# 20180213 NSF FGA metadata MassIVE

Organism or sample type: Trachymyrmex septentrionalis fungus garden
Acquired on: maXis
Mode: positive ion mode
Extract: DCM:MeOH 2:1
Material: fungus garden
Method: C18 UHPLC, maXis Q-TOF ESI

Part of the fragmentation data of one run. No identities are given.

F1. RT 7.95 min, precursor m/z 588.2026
strong (>30%): 105.071 167.997 403.205
medium (5-30%): 242.835 306.279 404.218 466.132 558.008 559.026 571.187

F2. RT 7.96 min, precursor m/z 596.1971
strong (>30%): 191.143 596.194
medium (5-30%): 177.093 192.146 383.225 384.222 446.088 448.090 540.130 541.139

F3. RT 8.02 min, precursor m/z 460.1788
strong (>30%): 209.131 237.125 356.111
medium (5-30%): 105.070 181.100 215.141 238.132 279.169 293.188 357.122

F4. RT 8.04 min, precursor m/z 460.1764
strong (>30%): 237.129
medium (5-30%): 209.135 222.100 238.136 293.214 294.191 356.110 357.104 404.108 460.173

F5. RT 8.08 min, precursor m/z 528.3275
strong (>30%): 105.071 185.082 209.134 362.070
medium (5-30%): 193.160 195.081 233.197 329.189 363.078 446.218

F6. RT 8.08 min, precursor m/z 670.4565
strong (>30%): 670.459
medium (5-30%): 115.089 313.272 343.131 449.315 568.427 573.474 575.510 622.035
weak (<5%): 159.133

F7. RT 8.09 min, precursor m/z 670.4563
strong (>30%): 670.458
medium (5-30%): 118.095 175.122 310.312 449.761 563.367 574.481 575.495 576.517 622.034

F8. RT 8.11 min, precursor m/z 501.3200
strong (>30%): 501.319
weak (<5%): 107.048 110.134 149.060 163.109 173.083 242.123 247.075 395.215 499.364

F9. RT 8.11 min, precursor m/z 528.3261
strong (>30%): 105.071 185.083
medium (5-30%): 139.046 161.104 171.122 175.114 251.126 299.173 337.319 438.229

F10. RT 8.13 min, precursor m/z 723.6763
strong (>30%): 362.343
medium (5-30%): 114.092 161.130 210.188 237.117 255.118 320.265 363.350 375.286 555.314

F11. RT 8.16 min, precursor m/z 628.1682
strong (>30%): 191.142
medium (5-30%): 189.154 192.146 234.154 302.068 349.058 572.383 625.032 625.474 628.161

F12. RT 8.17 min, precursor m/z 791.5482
strong (>30%): 791.546
medium (5-30%): 184.072 185.075 789.498
weak (<5%): 185.126 191.147 198.980 369.860 474.229 619.399

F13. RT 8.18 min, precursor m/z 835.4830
strong (>30%): 835.480
weak (<5%): 95.088 109.100 146.986 211.130 242.850 319.181 575.502 663.333 833.532

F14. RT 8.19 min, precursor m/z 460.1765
strong (>30%): 189.128 237.128 404.117
medium (5-30%): 238.130 405.113 460.180
weak (<5%): 145.100 179.090 195.083 300.055

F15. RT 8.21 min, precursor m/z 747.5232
strong (>30%): 603.538 747.522
medium (5-30%): 184.073 311.294 386.343 453.196 555.787 575.510 604.530 605.543

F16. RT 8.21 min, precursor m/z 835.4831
strong (>30%): 575.506 835.487
medium (5-30%): 179.070 186.103 384.396 488.239 576.508 663.352 663.482 665.453

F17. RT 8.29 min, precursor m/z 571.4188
strong (>30%): 571.420
medium (5-30%): 107.087 167.995
weak (<5%): 192.146 222.129 223.123 263.197 295.212 336.228 490.015

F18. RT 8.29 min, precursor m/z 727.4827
strong (>30%): 386.339 387.343 727.476
medium (5-30%): 171.087 219.093 260.169 263.239 311.296 380.731 395.312

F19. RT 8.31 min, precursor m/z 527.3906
strong (>30%): 527.391
medium (5-30%): 163.083 222.117
weak (<5%): 147.119 249.069 252.907 257.113 275.177 328.331 525.376

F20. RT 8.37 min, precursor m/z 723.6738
strong (>30%): 386.342
medium (5-30%): 98.095 261.250 338.344 355.258 379.229 387.345 388.338 579.380 705.499

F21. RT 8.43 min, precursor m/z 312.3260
strong (>30%): 312.322
medium (5-30%): 143.976 228.235 310.333
weak (<5%): 139.106 170.156 228.281 268.290 295.241 310.286

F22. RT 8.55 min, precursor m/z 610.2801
strong (>30%): 295.205
medium (5-30%): 189.126 217.159 281.151 296.209 356.114 443.292 610.276
weak (<5%): 218.164 554.214

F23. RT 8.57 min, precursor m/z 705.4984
strong (>30%): 352.358
medium (5-30%): 270.280 353.360 354.362 579.361 705.504
weak (<5%): 271.286 327.081 453.223 580.364

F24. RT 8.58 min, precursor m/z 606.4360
strong (>30%): 258.148 276.158 295.205 322.165 336.181
medium (5-30%): 190.128 235.135 281.154 434.264 434.293

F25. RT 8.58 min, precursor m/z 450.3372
strong (>30%): 450.339
medium (5-30%): 167.994 191.144 197.095 218.145 265.212 327.151 349.229 368.263 447.468

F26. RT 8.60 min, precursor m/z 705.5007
strong (>30%): 327.077 453.212 579.355 705.499
medium (5-30%): 251.048 328.085 352.355 454.224 455.230 580.369

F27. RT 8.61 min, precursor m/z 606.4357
strong (>30%): 258.150 276.160 322.164 336.181 434.294
medium (5-30%): 217.122 235.135 259.155 364.178 606.429

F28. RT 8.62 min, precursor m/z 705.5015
strong (>30%): 327.076 453.222 579.364 580.364 705.508
medium (5-30%): 137.135 328.084 403.206 404.212 454.226

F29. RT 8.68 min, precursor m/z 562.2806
strong (>30%): 247.205
medium (5-30%): 167.993 189.127 189.164 233.162 248.208 251.049 356.117 395.298 562.286

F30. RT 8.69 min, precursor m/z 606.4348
strong (>30%): 276.158 322.164
medium (5-30%): 192.065 217.123 277.163 304.154 323.166 434.289 546.412 606.428
